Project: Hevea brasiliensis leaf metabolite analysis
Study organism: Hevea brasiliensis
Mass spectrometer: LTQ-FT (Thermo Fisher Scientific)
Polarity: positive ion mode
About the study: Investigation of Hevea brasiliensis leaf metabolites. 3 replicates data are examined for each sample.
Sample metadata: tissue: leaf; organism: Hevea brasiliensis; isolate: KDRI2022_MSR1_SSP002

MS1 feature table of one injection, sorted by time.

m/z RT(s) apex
821.391 2158 3.8e3
821.361 2158 2.8e3
405.457 2160 5.7e3
376.022 2160 3.3e3
1126.603 2160 2.8e3
671.131 2162 2.0e4
405.458 2162 6.0e3
304.634 2164 8.3e3
272.191 2164 5.1e3
208.039 2164 4.6e3
541.281 2166 7.0e3
236.180 2166 6.9e3
207.159 2166 5.9e3
608.268 2166 4.2e3
270.300 2166 3.4e3
619.276 2168 1.9e4
523.206 2168 1.8e4
529.223 2168 1.7e4
439.241 2168 6.5e3
570.827 2168 5.0e3
229.137 2168 5.0e3
611.262 2168 3.6e3
626.279 2168 3.4e3
1109.660 2168 2.9e3
663.132 2172 1.0e4
447.206 2172 5.0e3
1118.641 2172 4.0e3
208.039 2172 3.6e3
540.947 2174 1.5e4
381.036 2174 1.3e4
405.196 2174 8.1e3
405.208 2174 6.7e3
382.029 2174 6.4e3
844.459 2174 6.0e3
305.142 2176 6.9e3
379.029 2176 5.9e3
1103.703 2178 6.2e3
266.233 2183 8.8e3
235.183 2185 1.3e4
271.188 2187 2.3e4
208.039 2187 4.9e3
298.189 2187 4.7e3
305.146 2187 3.7e3
304.634 2191 9.5e3
379.029 2191 6.9e3
470.357 2193 1.0e4
803.290 2193 1.0e4
405.207 2193 8.9e3
822.411 2193 8.2e3
309.004 2193 7.8e3
763.297 2193 7.3e3
798.335 2193 6.6e3
607.242 2193 3.1e3
812.420 2195 7.1e3
1101.613 2195 3.1e3
803.247 2195 3.0e3
304.641 2197 1.2e4
608.275 2197 3.2e3
376.022 2197 2.9e3
266.228 2197 2.8e3
811.905 2199 7.8e3
235.183 2201 1.5e4
609.305 2201 4.0e3
271.190 2201 2.9e3
405.214 2201 2.7e3
1101.697 2203 1.9e4
382.029 2203 6.8e3
539.575 2203 6.1e3
821.391 2203 5.8e3
380.038 2203 4.6e3
821.863 2203 4.5e3
611.288 2205 2.3e4
637.226 2205 1.4e4
381.036 2205 1.2e4
249.206 2205 1.1e4
405.208 2205 6.8e3
380.042 2205 3.3e3
378.018 2205 3.2e3
1119.642 2205 3.1e3
810.842 2205 2.8e3
625.249 2207 2.9e3
377.032 2209 9.1e3
208.039 2209 6.6e3
821.893 2209 3.7e3
745.287 2209 3.0e3
812.422 2211 6.3e3
1102.621 2211 3.2e3
305.136 2214 7.3e3
266.233 2214 7.1e3
551.351 2214 5.0e3
304.641 2216 1.4e4
561.840 2216 9.7e3
405.459 2216 7.3e3
655.156 2216 4.8e3
611.262 2216 4.0e3
380.022 2217 1.9e4
607.191 2217 1.7e4
405.447 2217 6.9e3
609.235 2217 6.1e3
249.202 2217 4.7e3
1101.616 2219 4.1e3
562.353 2219 3.2e3
503.247 2221 7.6e3
305.135 2221 5.4e3
1118.641 2221 3.5e3
814.973 2221 2.9e3
821.391 2223 4.9e3
208.038 2223 4.0e3
815.290 2225 5.7e3
553.596 2227 8.4e3
828.346 2227 7.4e3
405.458 2227 6.3e3
405.709 2227 3.2e3
833.301 2230 1.5e4
833.284 2230 4.9e3
1118.691 2230 4.4e3
610.275 2232 1.8e4
811.376 2232 1.4e4
304.634 2232 9.5e3
810.941 2232 6.8e3
311.988 2232 5.5e3
561.851 2232 3.0e3
308.998 2232 2.7e3
311.995 2234 1.5e4
304.641 2234 1.3e4
540.947 2234 1.3e4
405.208 2234 8.7e3
562.342 2234 7.8e3
305.136 2234 7.4e3
469.339 2234 4.3e3
812.992 2237 4.2e3
633.293 2239 1.2e4
818.414 2239 4.0e3
821.864 2239 3.4e3
810.843 2239 3.2e3
469.361 2239 2.7e3
833.301 2240 1.6e4
602.260 2240 1.5e4
549.212 2240 1.2e4
607.191 2240 7.6e3
608.268 2240 4.8e3
577.205 2240 4.5e3
379.044 2240 2.8e3
376.047 2240 2.8e3
541.281 2242 8.1e3
793.308 2242 5.3e3
775.297 2242 4.5e3
1059.386 2242 4.1e3
312.998 2242 3.3e3
612.209 2244 1.2e4
470.357 2244 1.1e4
304.634 2244 9.9e3
617.261 2244 7.0e3
405.459 2244 7.0e3
382.029 2244 6.7e3
405.447 2244 6.4e3
208.039 2244 6.0e3
817.991 2244 3.9e3
1030.394 2246 1.6e4
1035.348 2246 1.4e4
526.159 2246 5.7e3
1119.643 2248 2.8e3
271.188 2250 2.1e4
965.344 2250 6.3e3
540.927 2250 3.3e3
633.266 2252 2.1e4
633.283 2252 1.6e4
607.266 2252 1.5e4
304.641 2252 1.2e4
1005.337 2254 1.3e4
1000.383 2254 1.1e4
309.004 2254 8.5e3
1029.374 2254 7.0e3
844.459 2254 6.1e3
641.271 2254 3.8e3
540.947 2256 1.7e4
405.208 2256 8.3e3
612.290 2256 3.7e3
417.155 2256 3.5e3
1139.653 2256 3.0e3
311.995 2258 1.8e4
405.447 2258 6.3e3
298.189 2258 4.5e3
359.745 2260 4.4e3
376.047 2260 2.9e3
405.709 2262 3.2e3
821.361 2262 2.9e3
611.277 2264 2.8e3
405.459 2266 7.0e3
745.286 2266 6.6e3
266.233 2266 6.0e3
570.827 2266 5.2e3
579.271 2266 4.5e3
613.213 2266 3.5e3
405.214 2266 3.5e3
811.876 2268 5.6e3
1119.403 2268 5.3e3
812.410 2268 4.0e3
1030.372 2268 3.8e3
893.322 2270 1.5e4
780.323 2270 5.1e3
405.698 2270 3.1e3
381.036 2272 1.2e4
470.357 2272 1.1e4
311.001 2272 5.6e3
608.269 2272 4.6e3
208.039 2272 4.2e3
814.973 2272 3.1e3
305.136 2274 8.0e3
271.183 2274 6.0e3
626.279 2274 5.1e3
561.851 2274 4.2e3
310.994 2274 3.8e3
380.042 2274 3.7e3
662.281 2278 1.4e4
627.244 2278 1.0e4
311.001 2278 7.4e3
611.216 2278 3.5e3
470.357 2280 7.6e3
419.170 2280 7.6e3
863.311 2280 7.3e3
208.039 2283 6.4e3
309.004 2283 6.4e3
1101.671 2283 3.3e3
553.929 2285 3.9e3
304.634 2291 7.3e3
828.345 2291 6.7e3
417.155 2291 5.1e3
1089.394 2291 3.8e3
637.226 2292 1.9e4
833.284 2292 1.0e4
833.254 2292 9.2e3
816.942 2292 3.1e3
415.197 2296 3.4e3
203.097 2296 3.3e3
613.212 2296 3.0e3
377.046 2296 2.8e3
607.241 2296 2.7e3
1059.385 2298 1.3e4
304.641 2298 1.2e4
304.634 2298 1.2e4
381.036 2298 1.2e4
561.840 2298 1.0e4
610.212 2298 8.7e3
309.004 2298 6.6e3
844.459 2298 5.8e3
1103.703 2298 5.6e3
266.233 2298 5.2e3
579.270 2298 4.3e3
551.352 2298 4.2e3
298.189 2298 3.9e3
614.206 2298 3.3e3
1054.430 2298 2.9e3
271.188 2300 2.0e4
309.991 2300 1.2e4
382.029 2300 8.8e3
405.208 2300 7.7e3
405.447 2300 7.1e3
208.039 2300 5.0e3
565.208 2300 3.8e3
635.297 2300 3.6e3
1140.658 2300 3.2e3
605.200 2302 2.2e4
667.236 2302 1.0e4
553.596 2302 8.5e3
405.459 2302 7.3e3
387.144 2302 7.1e3
812.422 2302 6.9e3
379.029 2302 5.6e3
608.275 2302 4.7e3
611.277 2302 3.2e3
266.228 2302 3.0e3
625.250 2302 2.9e3
203.431 2304 2.8e3
811.443 2306 2.8e3
405.709 2310 4.0e3
309.004 2312 8.0e3
266.233 2312 4.5e3
833.284 2314 1.0e4
828.345 2314 8.9e3
833.254 2314 8.3e3
570.326 2314 7.9e3
479.189 2315 1.3e4
382.029 2315 6.6e3
311.992 2315 5.7e3
814.974 2315 4.3e3
637.226 2318 7.9e3
208.039 2318 5.0e3
298.189 2318 4.6e3
479.174 2318 3.1e3
541.275 2318 3.1e3
304.641 2320 1.2e4
822.410 2320 9.2e3
811.904 2320 7.2e3
405.459 2320 5.2e3
611.263 2320 4.6e3
816.970 2320 4.1e3
539.621 2320 3.9e3
553.254 2320 3.7e3
812.403 2320 3.1e3
635.296 2320 2.9e3
313.992 2320 2.8e3
540.947 2322 2.1e4
311.995 2322 1.9e4
541.281 2322 8.7e3
305.136 2322 6.4e3
609.304 2322 4.4e3
579.270 2322 4.1e3
415.198 2322 2.9e3
605.200 2324 1.2e4
812.992 2324 6.0e3
311.001 2324 5.6e3
405.447 2325 6.5e3
309.004 2327 5.8e3
614.206 2327 3.2e3
304.641 2329 1.1e4
208.039 2329 7.0e3
613.212 2329 3.0e3
810.342 2329 3.0e3
405.698 2329 2.8e3
405.459 2331 5.6e3
607.215 2333 1.8e4
304.635 2333 7.3e3
833.301 2333 5.9e3
236.185 2335 1.5e4
610.275 2337 1.9e4
553.596 2337 1.1e4
405.208 2337 7.6e3
309.004 2337 6.5e3
374.569 2337 3.5e3
821.362 2337 3.1e3
270.143 2337 2.7e3
304.641 2339 1.2e4
304.634 2339 1.1e4
272.191 2341 4.3e3
553.262 2343 1.1e4
818.969 2345 3.8e3
818.413 2345 2.9e3
553.931 2347 3.5e3
266.233 2347 3.1e3
376.022 2347 2.8e3
541.281 2349 9.9e3
470.357 2349 8.8e3
570.325 2349 6.4e3
415.198 2349 4.5e3
541.616 2349 4.2e3
382.029 2352 5.9e3
405.709 2352 2.7e3
208.039 2353 5.0e3
562.843 2353 2.8e3
743.033 2355 3.9e3
271.188 2357 1.7e4
469.232 2357 4.4e3
815.993 2357 4.2e3
464.277 2359 3.5e3
304.634 2362 8.0e3
381.036 2363 9.4e3
1140.657 2363 4.8e3
270.133 2363 3.1e3
237.187 2365 2.9e3
818.984 2370 6.2e3
641.271 2370 3.8e3
229.141 2370 2.8e3
208.039 2374 5.0e3
1118.692 2374 3.0e3
405.710 2374 2.9e3
236.184 2376 2.0e4
553.596 2376 9.5e3
305.136 2376 6.8e3
405.459 2376 5.9e3
382.029 2376 5.7e3
491.336 2376 4.6e3
540.593 2378 5.4e3
304.641 2380 1.1e4
843.439 2380 4.0e3
1109.663 2380 3.3e3
311.995 2382 1.9e4
541.281 2382 8.9e3
811.904 2382 6.2e3
1127.692 2382 3.0e3
822.909 2382 3.0e3
405.208 2384 7.6e3
380.042 2384 2.9e3
562.353 2386 2.8e3
1125.653 2388 6.6e3
304.635 2390 9.5e3
272.191 2390 3.8e3
381.036 2393 9.4e3
382.029 2393 5.7e3
469.361 2393 3.1e3
405.208 2396 6.7e3
608.267 2396 5.0e3
611.278 2396 3.0e3
553.931 2396 3.0e3
271.188 2399 1.6e4
305.136 2399 6.4e3
405.458 2399 5.4e3
817.990 2399 3.6e3
541.282 2401 1.0e4
553.596 2403 9.7e3
